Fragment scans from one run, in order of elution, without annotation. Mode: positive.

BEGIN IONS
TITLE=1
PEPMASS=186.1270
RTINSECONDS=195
75.021 7
89.037 6
93.031 10
96.989 6
117.064 5
127.085 13
128.945 6
134.967 7
145.099 13
146.112 6
146.956 5
155.934 5
158.064 4
163.111 100
164.038 7
164.114 5
165.107 5
167.105 6
169.124 5
172.957 5
181.123 36
186.125 21
END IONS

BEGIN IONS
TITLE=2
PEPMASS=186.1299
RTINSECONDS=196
93.031 9
127.090 28
128.946 6
145.100 51
163.111 100
164.108 10
180.994 7
181.123 17
182.124 7
186.133 18
END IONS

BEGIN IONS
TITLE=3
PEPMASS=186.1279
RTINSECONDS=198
79.014 9
93.030 13
103.051 7
104.054 4
105.023 4
107.050 12
121.068 10
127.088 12
145.099 21
163.022 9
163.113 100
163.939 5
164.109 7
165.112 8
181.122 36
183.056 7
186.129 35
END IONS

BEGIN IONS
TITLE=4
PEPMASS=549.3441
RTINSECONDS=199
89.054 5
133.978 5
148.068 4
233.069 5
233.082 9
257.161 5
299.171 31
300.186 27
301.167 7
337.104 66
338.106 26
351.167 4
369.138 6
409.118 4
424.262 8
425.269 20
426.275 7
465.212 4
540.495 5
540.915 4
547.319 5
549.349 100
END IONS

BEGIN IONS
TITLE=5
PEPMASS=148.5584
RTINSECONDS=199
97.094 41
105.029 100
113.019 44
132.002 56
END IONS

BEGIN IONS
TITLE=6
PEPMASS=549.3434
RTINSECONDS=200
204.085 5
233.077 21
244.050 4
263.104 4
294.925 4
297.005 5
299.174 17
300.185 36
301.188 9
302.082 5
331.066 7
337.105 63
338.108 20
392.025 5
416.985 5
424.253 11
425.266 13
456.110 5
463.086 4
485.150 6
531.189 5
549.342 100
END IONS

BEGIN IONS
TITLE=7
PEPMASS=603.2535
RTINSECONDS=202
129.100 4
261.107 24
265.148 4
269.103 3
307.084 3
313.205 4
334.046 3
365.136 100
365.194 4
366.139 29
367.127 4
369.194 5
383.101 3
387.202 6
399.170 3
420.964 3
462.037 3
479.169 4
485.242 3
502.118 3
527.113 3
539.214 3
END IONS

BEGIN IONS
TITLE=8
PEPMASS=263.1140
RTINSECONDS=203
127.073 1
154.085 2
163.069 1
191.005 2
230.054 2
236.005 1
245.118 1
261.060 1
261.109 100
263.113 24
END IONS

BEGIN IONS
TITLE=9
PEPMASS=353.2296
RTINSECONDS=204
122.092 4
223.131 5
226.105 7
249.972 5
255.921 5
267.155 8
285.103 5
303.134 5
304.225 4
306.022 5
313.092 6
315.187 5
319.796 6
324.918 4
331.058 10
332.064 4
333.201 4
335.219 4
335.336 4
350.871 4
351.205 7
353.229 100
END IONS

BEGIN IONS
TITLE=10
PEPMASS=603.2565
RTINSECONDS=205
184.994 2
228.126 3
260.107 3
261.109 33
262.111 2
269.020 3
279.080 3
293.099 2
331.106 2
333.058 3
352.196 3
363.147 4
365.136 100
366.141 48
367.144 12
369.204 4
383.090 4
417.100 3
431.127 3
458.037 4
483.270 2
567.056 3
END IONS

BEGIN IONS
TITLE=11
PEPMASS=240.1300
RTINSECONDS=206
99.072 1
105.028 18
106.031 1
117.087 11
123.040 3
163.072 100
164.076 6
END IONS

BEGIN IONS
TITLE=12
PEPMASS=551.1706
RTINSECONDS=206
166.097 5
237.119 6
294.861 6
295.080 13
296.091 6
313.094 17
314.105 7
315.085 5
316.174 5
327.182 6
331.064 100
331.155 5
332.070 11
333.061 32
388.128 6
432.129 6
492.266 6
504.885 6
515.194 47
516.186 5
548.291 6
551.175 13
END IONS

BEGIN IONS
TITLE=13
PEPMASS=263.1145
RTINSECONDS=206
139.072 4
159.057 1
181.101 1
216.962 1
218.124 1
232.125 1
260.998 1
261.048 2
261.109 100
263.116 37
END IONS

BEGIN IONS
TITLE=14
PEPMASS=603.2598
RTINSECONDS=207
209.144 5
235.793 7
245.092 5
261.110 33
262.114 7
280.138 4
337.091 4
360.140 4
365.017 4
365.134 100
366.140 38
367.148 14
369.096 5
393.149 4
396.891 4
409.103 5
424.268 6
450.356 4
496.971 5
524.216 4
557.065 4
601.672 5
END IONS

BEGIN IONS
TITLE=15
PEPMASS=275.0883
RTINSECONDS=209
99.980 13
129.049 6
176.990 7
213.920 8
235.013 5
275.089 100
END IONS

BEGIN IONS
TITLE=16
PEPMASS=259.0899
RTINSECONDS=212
117.067 3
136.918 3
173.045 4
181.018 3
229.927 4
231.139 4
239.071 7
244.213 3
254.914 4
259.094 100
END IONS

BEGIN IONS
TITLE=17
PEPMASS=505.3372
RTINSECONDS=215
181.046 8
188.105 9
193.157 7
210.989 10
228.936 8
274.130 8
354.129 9
384.106 13
393.016 7
395.039 9
429.182 9
431.296 7
448.982 8
449.232 7
459.030 9
462.689 9
467.283 10
483.068 8
503.130 8
503.295 10
503.768 8
505.343 100
END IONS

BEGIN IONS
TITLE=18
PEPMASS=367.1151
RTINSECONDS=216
81.061 3
97.054 4
129.123 3
145.022 3
163.074 3
181.086 3
193.999 3
240.954 5
244.086 3
280.108 3
285.052 3
307.157 3
316.180 4
327.059 5
340.220 4
347.183 4
351.217 3
352.267 3
365.135 100
365.196 3
365.229 4
367.119 51
END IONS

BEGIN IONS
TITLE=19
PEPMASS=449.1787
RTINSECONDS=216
107.083 4
130.997 4
159.109 4
178.075 4
236.180 8
272.188 4
287.131 4
288.938 4
296.904 4
307.157 4
319.026 4
329.887 5
357.159 4
371.147 4
373.270 4
407.030 4
415.458 6
422.146 6
425.061 5
429.244 4
431.161 4
449.179 100
END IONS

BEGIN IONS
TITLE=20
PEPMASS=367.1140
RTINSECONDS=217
180.989 7
189.052 2
193.133 3
236.983 4
243.098 4
283.024 2
288.114 2
292.184 2
311.124 2
315.150 2
317.100 4
319.908 4
320.871 3
334.756 2
336.898 2
345.672 3
364.780 2
365.135 100
365.194 8
367.118 23
END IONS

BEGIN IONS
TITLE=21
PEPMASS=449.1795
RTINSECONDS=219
105.030 6
133.059 4
136.110 4
149.030 7
149.055 16
197.010 4
198.086 3
203.103 5
239.062 4
308.981 4
313.081 3
314.093 3
322.211 4
333.097 5
341.109 3
354.122 4
389.054 3
390.472 3
407.056 7
429.241 3
447.247 6
449.179 100
END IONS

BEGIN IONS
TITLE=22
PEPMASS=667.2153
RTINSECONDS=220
204.155 1
205.097 2
212.954 1
219.183 2
337.105 46
338.108 10
339.117 3
340.259 1
353.099 100
354.105 20
355.097 2
407.084 2
412.042 2
451.001 2
502.982 2
520.922 1
576.965 2
608.829 2
622.026 2
624.874 2
627.844 2
655.374 2
END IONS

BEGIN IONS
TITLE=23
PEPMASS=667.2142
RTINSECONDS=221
147.078 2
163.087 3
215.182 2
221.157 2
250.950 2
261.145 2
307.176 2
325.056 3
337.105 54
338.112 13
353.100 100
354.105 20
355.112 2
424.720 3
491.509 2
531.046 2
533.131 2
576.218 2
610.954 3
626.987 3
664.379 2
665.359 2
END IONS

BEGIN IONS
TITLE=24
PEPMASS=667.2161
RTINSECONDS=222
209.098 4
213.044 4
252.121 5
283.155 4
337.108 26
351.107 4
353.099 100
354.105 24
383.001 4
429.031 4
429.202 4
441.005 4
445.257 4
455.208 5
473.338 5
488.281 4
491.264 4
517.323 4
551.718 4
555.094 4
564.026 4
607.086 4
END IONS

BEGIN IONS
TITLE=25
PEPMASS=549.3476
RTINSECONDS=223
134.087 7
162.069 9
180.098 29
206.892 8
215.177 7
257.162 51
305.186 41
324.011 9
337.103 100
338.116 28
341.683 9
445.175 10
472.691 10
474.456 9
477.043 10
491.406 8
509.021 9
511.286 9
535.284 8
547.302 11
547.360 15
549.341 13
END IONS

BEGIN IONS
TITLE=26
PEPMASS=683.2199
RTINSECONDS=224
133.967 4
144.066 3
166.919 4
214.232 6
243.090 4
309.172 4
337.102 5
338.106 8
349.218 3
353.102 100
354.103 21
355.106 7
356.889 5
365.138 14
366.139 9
367.117 12
443.237 5
525.072 3
557.992 5
587.998 6
589.049 4
622.035 4
END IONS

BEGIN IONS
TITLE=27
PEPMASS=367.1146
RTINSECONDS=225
120.030 3
207.000 5
219.906 2
233.076 3
249.064 4
252.071 2
272.936 3
291.809 5
293.248 3
301.093 4
305.207 3
306.251 3
308.270 3
313.068 3
324.321 3
330.872 3
341.093 6
343.004 3
348.166 3
365.134 100
365.178 7
367.113 43
END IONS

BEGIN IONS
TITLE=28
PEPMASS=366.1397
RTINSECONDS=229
123.036 8
140.992 7
190.988 10
197.043 13
204.987 9
207.063 6
219.011 10
233.009 8
243.102 7
254.892 9
259.027 12
261.150 8
273.102 8
281.171 8
321.948 7
333.918 10
337.194 8
337.691 8
355.260 12
364.132 11
366.139 100
END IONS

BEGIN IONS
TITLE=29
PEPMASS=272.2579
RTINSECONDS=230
185.128 34
209.133 34
211.098 27
211.167 30
225.222 51
227.961 23
230.257 33
231.053 25
254.252 100
255.232 32
256.266 26
257.220 25
END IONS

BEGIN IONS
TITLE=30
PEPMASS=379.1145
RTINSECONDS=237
154.001 5
185.053 9
215.054 4
233.928 4
253.119 5
281.223 4
287.168 4
313.253 7
329.075 4
347.122 7
351.864 4
355.191 6
359.126 5
377.082 3
379.113 100
END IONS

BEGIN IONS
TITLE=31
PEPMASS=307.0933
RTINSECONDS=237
99.076 8
123.077 8
145.013 8
151.047 8
159.076 5
163.002 6
218.974 6
227.176 6
230.865 7
236.936 6
238.138 8
239.019 7
246.968 11
254.009 9
263.077 8
275.926 7
281.972 5
285.167 6
295.684 15
305.220 9
307.091 100
END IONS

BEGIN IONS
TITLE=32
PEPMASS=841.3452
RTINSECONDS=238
165.068 8
165.156 10
237.080 8
273.132 8
373.073 7
374.284 7
391.168 7
435.253 12
468.878 9
481.228 8
521.935 9
543.245 7
605.125 7
677.577 9
716.112 11
721.303 12
722.269 7
781.316 12
782.371 10
798.559 8
823.708 9
841.351 100
END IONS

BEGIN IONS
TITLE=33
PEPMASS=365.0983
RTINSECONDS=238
149.002 55
151.095 73
220.904 53
229.098 45
250.983 45
257.073 53
265.155 43
279.992 33
284.079 57
300.850 47
310.974 33
320.858 39
321.111 41
325.122 49
363.213 100
363.311 51
END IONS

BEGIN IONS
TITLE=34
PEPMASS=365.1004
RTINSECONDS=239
106.044 2
119.082 2
134.968 1
169.984 2
209.113 1
241.138 1
243.061 1
243.101 3
280.938 2
285.062 1
304.119 1
313.995 1
331.959 2
335.169 1
337.063 1
341.147 1
349.245 2
352.012 1
363.180 1
363.210 2
365.100 100
END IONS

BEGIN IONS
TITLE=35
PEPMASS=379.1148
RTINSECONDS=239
95.082 8
136.059 5
150.062 6
163.075 8
181.130 5
203.023 9
218.924 10
225.111 8
237.058 6
254.933 8
305.036 8
315.026 7
319.040 5
333.152 9
336.806 5
354.986 8
361.197 7
377.241 6
379.117 100
END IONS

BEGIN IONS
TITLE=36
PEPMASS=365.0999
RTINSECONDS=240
139.069 2
157.097 2
175.122 2
180.987 9
184.099 2
191.115 2
198.990 4
233.068 3
237.064 4
238.058 2
243.043 3
263.143 2
309.094 3
311.110 2
326.155 3
331.045 2
334.142 2
348.304 3
363.179 5
363.223 2
363.255 2
365.102 100
END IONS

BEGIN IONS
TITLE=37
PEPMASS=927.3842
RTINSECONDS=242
305.190 6
308.170 5
383.292 5
437.218 6
497.272 5
543.075 5
574.186 5
579.428 6
593.989 8
608.241 6
611.315 5
668.783 5
697.020 5
706.238 6
758.687 7
784.686 5
867.388 6
882.904 5
896.681 7
897.158 6
924.242 7
927.382 100
END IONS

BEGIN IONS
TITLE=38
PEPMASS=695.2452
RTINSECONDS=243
107.079 8
134.922 11
150.058 7
225.096 7
250.233 7
254.935 9
283.087 6
337.100 17
373.944 8
381.132 100
382.138 24
388.185 7
450.014 8
452.957 9
461.219 7
481.154 7
530.122 8
531.829 10
576.813 7
609.260 7
691.852 7
692.342 7
END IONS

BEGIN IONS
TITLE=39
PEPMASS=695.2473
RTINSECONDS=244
155.008 5
172.983 6
193.121 5
197.009 6
259.083 4
315.017 6
337.108 25
338.089 5
343.187 4
347.146 5
381.132 100
381.229 6
382.129 21
387.226 5
417.013 6
486.238 4
492.024 5
574.980 5
607.310 4
628.282 6
635.048 4
693.454 4
END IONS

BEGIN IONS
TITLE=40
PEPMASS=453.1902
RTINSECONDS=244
96.080 9
109.064 7
133.103 9
164.147 10
228.188 7
231.149 7
239.145 7
267.172 12
277.225 12
279.945 8
311.253 22
312.265 8
333.178 8
334.896 6
337.150 10
340.059 6
354.127 10
365.014 8
373.154 8
380.105 8
390.031 9
453.187 100
END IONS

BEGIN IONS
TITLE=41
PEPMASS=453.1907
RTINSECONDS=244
102.046 8
149.053 14
170.104 12
247.165 9
252.178 15
257.041 11
264.154 9
291.202 8
311.254 14
348.060 9
368.436 8
371.275 8
376.742 9
397.028 10
402.161 8
407.149 8
408.008 10
411.074 9
423.118 9
434.298 10
435.302 10
453.187 100
END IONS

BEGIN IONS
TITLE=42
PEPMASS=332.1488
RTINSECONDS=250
105.028 6
149.056 100
150.059 8
178.999 1
197.010 2
215.019 1
267.053 2
END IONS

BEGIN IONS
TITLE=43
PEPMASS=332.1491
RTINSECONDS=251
105.028 6
149.056 100
150.059 11
178.999 1
197.013 1
215.019 2
267.050 1
285.064 1
END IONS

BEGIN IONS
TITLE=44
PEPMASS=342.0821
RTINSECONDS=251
105.028 90
106.033 6
149.056 94
150.058 14
163.073 7
182.971 6
194.971 3
212.981 9
220.991 5
239.000 17
240.005 2
257.009 3
265.013 20
266.014 3
267.013 4
281.031 5
283.025 100
284.028 9
285.026 11
339.110 2
340.113 11
342.080 21
END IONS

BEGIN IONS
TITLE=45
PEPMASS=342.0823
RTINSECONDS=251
105.028 91
106.031 8
149.056 100
150.059 11
163.072 8
182.973 3
183.976 2
194.974 4
200.983 5
212.981 7
220.992 4
238.999 31
258.014 3
265.016 6
267.007 5
281.031 5
282.034 2
283.025 91
284.027 15
285.026 9
340.111 12
342.084 22
END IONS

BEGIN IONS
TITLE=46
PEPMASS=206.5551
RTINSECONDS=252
105.029 100
178.995 12
182.976 7
187.106 7
195.046 42
197.012 27
200.976 7
204.049 27
END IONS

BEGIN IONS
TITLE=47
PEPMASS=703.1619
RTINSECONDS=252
139.106 1
149.055 2
179.002 2
199.094 2
285.061 3
290.172 2
389.047 11
390.050 3
391.042 4
400.064 2
403.370 2
406.058 2
407.057 100
408.060 20
408.387 2
409.055 36
410.059 7
410.097 2
411.059 5
589.180 2
667.314 2
703.157 7
END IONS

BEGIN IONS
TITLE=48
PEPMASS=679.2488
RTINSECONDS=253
203.083 3
263.162 3
337.104 53
338.113 14
349.183 3
363.120 5
364.265 5
364.721 4
365.136 100
365.234 7
366.137 23
367.146 6
393.034 3
448.289 5
464.309 4
473.294 4
577.122 4
577.292 3
629.300 3
646.616 3
675.348 5
677.448 5
END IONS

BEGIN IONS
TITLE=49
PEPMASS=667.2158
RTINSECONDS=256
89.055 2
106.045 2
177.030 2
284.049 2
287.165 2
337.051 3
337.105 100
338.070 4
338.108 27
339.110 2
351.258 3
353.103 13
369.064 2
369.202 2
373.236 4
389.889 2
493.292 2
585.099 2
604.867 2
649.995 2
664.425 2
664.644 4
END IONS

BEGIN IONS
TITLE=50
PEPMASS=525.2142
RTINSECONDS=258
149.054 10
179.063 6
197.011 7
281.930 7
305.091 5
319.096 8
345.125 5
389.107 7
395.330 6
403.167 5
404.173 6
407.335 9
409.124 6
419.019 5
442.269 7
505.257 6
522.268 6
523.155 6
523.203 7
523.247 8
523.293 11
525.208 100
END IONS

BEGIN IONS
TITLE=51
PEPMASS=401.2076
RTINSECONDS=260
123.117 6
177.981 5
193.114 8
197.006 6
254.189 7
271.062 5
282.284 5
289.082 5
291.926 8
306.675 10
316.937 6
317.166 8
339.106 7
345.145 19
348.220 5
398.159 10
399.253 7
399.302 13
401.206 100
END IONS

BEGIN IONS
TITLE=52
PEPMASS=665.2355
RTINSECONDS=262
112.069 3
179.084 3
249.129 3
281.137 3
337.104 77
338.106 11
339.106 3
345.139 3
351.121 100
352.126 21
353.126 6
397.230 3
406.263 3
463.263 3
465.136 3
591.213 3
623.319 3
643.053 4
645.421 3
662.486 3
663.325 3
663.427 11
END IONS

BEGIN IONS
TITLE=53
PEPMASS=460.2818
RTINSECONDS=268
127.105 9
141.087 7
145.997 12
176.990 8
194.998 17
195.175 9
254.229 11
265.140 7
266.129 7
285.060 7
291.168 8
292.163 7
335.111 7
344.161 6
370.311 7
387.158 9
414.085 7
417.237 100
418.250 27
442.310 8
457.327 8
460.285 88
END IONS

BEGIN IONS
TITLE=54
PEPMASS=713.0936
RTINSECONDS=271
133.082 17
175.095 17
289.163 15
291.225 17
312.199 21
365.133 42
366.140 61
368.129 19
391.249 20
452.772 14
508.267 15
515.283 14
520.322 17
615.346 15
638.773 17
693.403 14
704.439 15
710.748 16
711.092 30
711.314 15
711.396 18
713.086 100
END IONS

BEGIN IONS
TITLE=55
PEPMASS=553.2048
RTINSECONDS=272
121.065 2
144.078 1
199.121 1
289.691 2
333.094 2
365.135 2
366.140 2
373.120 2
388.290 1
431.169 5
432.168 2
451.222 2
496.271 1
513.209 1
527.313 1
549.587 1
549.983 2
550.641 2
551.321 25
551.560 6
551.662 10
553.205 100
END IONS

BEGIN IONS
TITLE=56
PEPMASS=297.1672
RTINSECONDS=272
151.106 7
163.069 6
179.105 8
197.006 5
197.188 7
216.026 7
217.023 7
231.210 10
247.124 8
248.980 6
267.092 9
273.137 7
278.205 7
288.161 8
297.167 100
END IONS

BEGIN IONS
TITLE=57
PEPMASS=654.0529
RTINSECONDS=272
89.053 8
117.085 5
124.074 4
131.066 3
133.082 9
144.077 3
166.083 6
188.093 4
210.120 4
218.113 3
289.186 4
335.165 3
337.108 22
338.115 7
353.184 4
355.232 4
365.135 6
515.315 4
630.387 5
639.422 3
652.380 11
654.048 100
END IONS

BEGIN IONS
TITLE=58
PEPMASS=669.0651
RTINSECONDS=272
89.052 8
133.083 10
166.088 9
177.108 7
188.103 8
209.112 4
210.113 5
232.105 4
254.143 4
258.137 4
276.151 6
311.311 3
320.193 3
333.708 4
365.137 3
451.231 4
613.345 4
666.428 6
666.719 9
667.068 18
667.416 14
669.059 100
END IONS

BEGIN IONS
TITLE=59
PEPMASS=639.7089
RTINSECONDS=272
89.055 6
133.085 8
144.080 3
165.088 3
177.111 8
188.100 4
199.121 3
232.125 5
289.195 3
297.167 18
298.168 5
309.203 3
311.203 7
347.229 4
365.137 46
366.134 11
367.143 4
632.044 3
637.373 4
637.696 12
638.058 10
639.710 100
END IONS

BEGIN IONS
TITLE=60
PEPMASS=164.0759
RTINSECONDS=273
77.034 1
105.028 100
106.031 16
123.040 1
164.075 44
END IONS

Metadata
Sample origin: Homo sapiens
Instrument: maXis
Clinical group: healthy
Material: feces
Study: DrugMetabolism
